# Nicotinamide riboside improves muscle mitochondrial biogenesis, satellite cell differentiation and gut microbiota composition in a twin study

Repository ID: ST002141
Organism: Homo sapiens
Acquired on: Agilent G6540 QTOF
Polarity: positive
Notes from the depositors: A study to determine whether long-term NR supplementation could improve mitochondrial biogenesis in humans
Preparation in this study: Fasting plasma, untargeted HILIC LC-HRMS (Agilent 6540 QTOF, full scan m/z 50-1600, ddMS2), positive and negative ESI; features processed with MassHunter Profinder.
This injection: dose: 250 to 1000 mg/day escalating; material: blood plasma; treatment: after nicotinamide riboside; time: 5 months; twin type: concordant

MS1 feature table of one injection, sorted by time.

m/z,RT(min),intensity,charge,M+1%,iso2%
227.172,8.41,4.4e2,-,-,-
675.676,8.41,4.3e2,-,-,-
239.149,8.41,4.2e2,-,-,-
308.294,8.41,4.0e2,-,-,-
142.096,8.42,5.2e2,-,-,-
273.253,8.44,4.7e2,-,-,-
211.087,8.45,4.0e2,-,-,-
538.541,8.45,3.8e2,-,-,-
428.336,8.46,4.9e2,-,-,-
114.066,8.47,4.6e2,-,-,-
226.178,8.48,4.5e2,-,-,-
136.930,8.48,4.5e2,-,-,-
171.149,8.49,4.1e2,-,-,-
135.056,8.49,3.9e2,-,-,-
424.362,8.50,8.5e2,-,-,-
142.096,8.50,4.8e2,-,-,-
584.473,8.50,4.2e2,-,-,-
394.164,8.51,8.5e2,-,-,-
119.090,8.52,1.1e3,-,-,-
227.175,8.52,6.3e2,-,-,-
218.983,8.53,1.0e3,-,-,-
226.158,8.53,6.1e2,-,-,-
325.200,8.53,4.5e2,-,-,-
103.050,8.53,4.5e2,-,-,-
195.185,8.54,5.3e2,-,-,-
340.351,8.54,4.8e2,-,-,-
111.092,8.54,4.1e2,-,-,-
271.916,8.55,5.2e2,-,-,-
496.421,8.56,6.5e2,-,-,-
239.081,8.56,5.6e2,-,-,-
199.130,8.57,6.6e2,-,-,-
203.064,8.57,4.7e2,-,-,-
165.112,8.58,7.0e2,-,-,-
104.070,8.60,9.3e2,-,-,-
439.381,8.60,4.3e2,-,-,-
512.413,8.61,8.6e2,-,-,-
243.287,8.61,5.4e2,-,-,-
527.430,8.61,4.2e2,-,-,-
391.342,8.62,4.2e2,-,-,-
226.181,8.64,5.7e2,-,-,-
237.231,8.65,6.0e2,-,-,-
272.232,8.65,4.3e2,-,-,-
255.944,8.66,5.7e2,-,-,-
211.003,8.66,4.6e2,-,-,-
413.266,8.66,3.7e2,-,-,-
537.534,8.67,9.0e2,-,-,-
193.973,8.67,7.0e2,-,-,-
279.159,8.67,6.0e2,-,-,-
239.080,8.67,4.4e2,-,-,-
266.224,8.67,4.1e2,-,-,-
483.412,8.67,3.9e2,-,-,-
168.124,8.69,7.8e2,-,-,-
225.131,8.69,6.1e2,-,-,-
364.340,8.69,5.7e2,-,-,-
212.141,8.69,5.1e2,-,-,-
165.110,8.70,6.1e2,-,-,-
282.906,8.70,5.3e2,-,-,-
143.118,8.71,5.7e2,-,-,-
709.511,8.71,3.8e2,-,-,-
565.563,8.72,4.8e2,-,-,-
322.285,8.72,4.7e2,-,-,-
244.192,8.73,8.1e2,-,-,-
227.172,8.74,7.4e2,-,-,-
243.288,8.74,5.3e2,-,-,-
165.112,8.74,4.7e2,-,-,-
214.252,8.77,5.1e2,-,-,-
413.264,8.77,4.0e2,-,-,-
212.144,8.78,4.0e2,-,-,-
153.138,8.79,4.4e2,-,-,-
707.489,8.80,3.9e2,-,-,-
276.196,8.81,8.6e2,-,-,-
439.380,8.81,4.0e2,-,-,-
312.362,8.82,5.4e2,-,-,-
226.158,8.82,5.3e2,-,-,-
172.955,8.82,4.4e2,-,-,-
369.382,8.82,3.9e2,-,-,-
437.345,8.83,7.4e2,-,-,-
237.233,8.83,4.7e2,-,-,-
112.039,8.83,4.7e2,-,-,-
924.014,8.84,5.3e2,-,-,-
226.177,8.84,4.5e2,-,-,-
123.055,8.85,4.7e2,-,-,-
271.916,8.85,3.9e2,-,-,-
239.082,8.86,4.2e2,-,-,-
366.371,8.86,4.1e2,-,-,-
308.294,8.87,5.5e2,-,-,-
243.289,8.87,5.0e2,-,-,-
408.370,8.88,4.9e2,-,-,-
244.190,8.89,8.7e2,-,-,-
139.049,8.89,5.0e2,-,-,-
203.063,8.89,3.8e2,-,-,-
565.566,8.90,4.9e2,-,-,-
340.352,8.90,3.9e2,-,-,-
340.348,8.91,5.3e2,-,-,-
398.374,8.91,3.9e2,-,-,-
229.198,8.92,5.3e2,-,-,-
226.180,8.92,5.3e2,-,-,-
257.220,8.92,3.9e2,-,-,-
137.071,8.93,6.0e2,-,-,-
336.325,8.93,5.4e2,-,-,-
658.510,8.93,4.6e2,-,-,-
614.483,8.94,5.4e2,-,-,-
225.132,8.95,6.2e2,-,-,-
211.003,8.95,5.3e2,-,-,-
111.055,8.95,4.3e2,-,-,-
312.364,8.97,5.6e2,-,-,-
483.410,8.99,4.1e2,-,-,-
428.381,8.99,3.8e2,-,-,-
437.348,9.00,8.3e2,-,-,-
428.340,9.00,4.6e2,-,-,-
266.222,9.01,4.8e2,-,-,-
235.092,9.01,4.6e2,-,-,-
294.206,9.01,4.0e2,-,-,-
322.285,9.01,3.8e2,-,-,-
165.112,9.02,6.3e2,-,-,-
272.233,9.02,5.6e2,-,-,-
193.930,9.03,4.4e2,-,-,-
316.320,9.03,4.1e2,-,-,-
468.392,9.04,6.6e2,-,-,-
364.342,9.04,4.3e2,-,-,-
226.157,9.05,4.7e2,-,-,-
358.369,9.05,4.2e2,-,-,-
538.538,9.06,3.9e2,-,-,-
136.931,9.08,5.2e2,-,-,-
195.149,9.10,4.3e2,-,-,-
393.290,9.11,4.9e2,-,-,-
168.121,9.11,4.4e2,-,-,-
468.389,9.12,7.1e2,-,-,-
227.173,9.12,5.8e2,-,-,-
439.381,9.12,4.8e2,-,-,-
226.181,9.12,4.4e2,-,-,-
679.511,9.12,3.8e2,-,-,-
193.929,9.13,3.9e2,-,-,-
209.135,9.17,5.5e2,-,-,-
316.322,9.17,5.0e2,-,-,-
340.355,9.17,4.0e2,-,-,-
123.085,9.18,1.1e3,-,-,-
556.443,9.18,5.7e2,-,-,-
540.446,9.18,4.1e2,-,-,-
279.159,9.19,7.4e2,-,-,-
310.310,9.20,8.8e2,-,-,-
284.298,9.20,6.4e2,-,-,-
229.196,9.20,5.7e2,-,-,-
336.325,9.20,5.1e2,-,-,-
244.193,9.21,8.2e2,-,-,-
214.253,9.22,4.9e2,-,-,-
90.935,9.22,4.3e2,-,-,-
235.093,9.23,6.5e2,-,-,-
123.055,9.25,5.9e2,-,-,-
203.063,9.26,5.5e2,-,-,-
393.292,9.26,4.7e2,-,-,-
540.442,9.26,4.3e2,-,-,-
137.070,9.26,4.0e2,-,-,-
565.566,9.27,4.7e2,-,-,-
59.060,9.27,4.1e2,-,-,-
452.394,9.28,6.1e2,-,-,-
103.050,9.28,6.1e2,-,-,-
350.327,9.28,5.9e2,-,-,-
266.224,9.29,4.1e2,-,-,-
112.039,9.30,5.4e2,-,-,-
211.087,9.30,3.9e2,-,-,-
239.080,9.30,3.8e2,-,-,-
312.361,9.31,7.6e2,-,-,-
226.181,9.31,4.3e2,-,-,-
111.055,9.32,5.1e2,-,-,-
148.113,9.33,4.0e2,-,-,-
924.015,9.34,4.3e2,-,-,-
193.930,9.35,4.1e2,-,-,-
428.336,9.35,3.8e2,-,-,-
157.170,9.36,4.3e2,-,-,-
614.482,9.37,4.8e2,-,-,-
325.204,9.37,4.5e2,-,-,-
429.404,9.37,4.0e2,-,-,-
336.320,9.39,5.5e2,-,-,-
291.908,9.39,3.8e2,-,-,-
119.089,9.40,1.2e3,-,-,-
664.457,9.40,9.1e2,-,-,-
226.180,9.40,6.4e2,-,-,-
468.390,9.41,4.9e2,-,-,-
413.266,9.41,4.4e2,-,-,-
540.446,9.42,4.2e2,-,-,-
239.150,9.43,5.5e2,-,-,-
212.144,9.43,4.6e2,-,-,-
340.350,9.44,5.2e2,-,-,-
380.339,9.44,4.7e2,-,-,-
225.131,9.45,6.3e2,-,-,-
90.935,9.45,4.6e2,-,-,-
439.383,9.45,4.3e2,-,-,-
378.326,9.45,4.2e2,-,-,-
369.384,9.45,4.0e2,-,-,-
384.405,9.46,5.1e2,-,-,-
483.404,9.47,3.8e2,-,-,-
145.076,9.48,6.5e2,-,-,-
600.468,9.48,3.8e2,-,-,-
251.186,9.49,4.5e2,-,-,-
152.946,9.50,4.0e2,-,-,-
284.295,9.51,5.5e2,-,-,-
210.161,9.51,4.1e2,-,-,-
147.055,9.51,3.8e2,-,-,-
123.055,9.53,9.0e2,-,-,-
